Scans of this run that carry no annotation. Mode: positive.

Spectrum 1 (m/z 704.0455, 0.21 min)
strong (>30%): 644.014
medium (5-30%): 645.021
weak (<5%): 83.022 370.907 373.953 454.856 476.814 513.785 517.016 552.909 560.752 600.055 602.014 611.841 621.596 622.032 643.937 646.011 647.009 651.461 660.887 668.729

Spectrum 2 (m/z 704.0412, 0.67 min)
strong (>30%): 644.006
medium (5-30%): 645.010 646.011
weak (<5%): 398.901 499.187 543.868 556.783 590.930 592.769 608.754 623.313 644.086 645.120

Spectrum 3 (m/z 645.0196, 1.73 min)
strong (>30%): 226.954 506.969 511.877 548.712 645.019
medium (5-30%): 135.002 468.781 581.782 618.706 641.502

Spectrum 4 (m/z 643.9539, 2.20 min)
strong (>30%): 222.826 267.928 337.847 340.833 474.904 515.004 533.851 536.842 538.631 540.852 543.876 594.127
medium (5-30%): 410.826 472.953 568.747

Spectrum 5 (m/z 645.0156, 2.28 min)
strong (>30%): 645.018
medium (5-30%): 80.948 135.003 238.974 294.927 320.873 410.883 420.792 434.861 484.158 546.974 610.484

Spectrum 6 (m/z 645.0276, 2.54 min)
strong (>30%): 173.049 196.927 216.925 227.113 314.989 390.948 404.975 479.787 480.883 481.162 512.481 545.769 606.969 626.923

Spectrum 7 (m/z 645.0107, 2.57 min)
strong (>30%): 288.886 332.949 404.817 411.952 437.006 569.912 614.044 624.733 631.504 645.005
medium (5-30%): 262.951 410.848 454.889 470.819 540.667 562.719

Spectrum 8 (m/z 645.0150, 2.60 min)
strong (>30%): 353.946 645.019
medium (5-30%): 176.913 220.993 256.900 291.316 306.106 335.107 374.855 390.871 427.914 436.899 450.979 452.866 492.819 504.796 506.051 514.926 526.846 540.810 546.839 560.843

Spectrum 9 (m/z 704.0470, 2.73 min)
strong (>30%): 644.005
medium (5-30%): 135.001 285.137 322.907 345.216 378.914 381.848 512.087 523.797 532.835 578.873 643.924 644.953 644.999 646.008 651.898 701.384 702.385
weak (<5%): 544.872

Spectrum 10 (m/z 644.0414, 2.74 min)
strong (>30%): 83.022 306.900 380.957 384.741 387.098 397.005 397.196 408.850 410.816 424.791 431.046 452.824 494.809 499.068 526.917 537.811 564.830 566.852 627.275

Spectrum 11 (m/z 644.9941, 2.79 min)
strong (>30%): 256.976 258.954 309.814 314.866 349.042 368.874 394.185 433.988 460.883 463.012 464.688 508.675 524.856 524.980 532.789 558.090 564.666 584.954 598.064 608.984

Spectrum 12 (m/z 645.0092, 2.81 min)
strong (>30%): 355.051 400.112 408.975 526.837 645.016
medium (5-30%): 374.825 422.757 498.901 535.903 548.318 572.847 640.070

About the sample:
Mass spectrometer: maXis
Run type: blank
Title: DrugMetabolism
Accession: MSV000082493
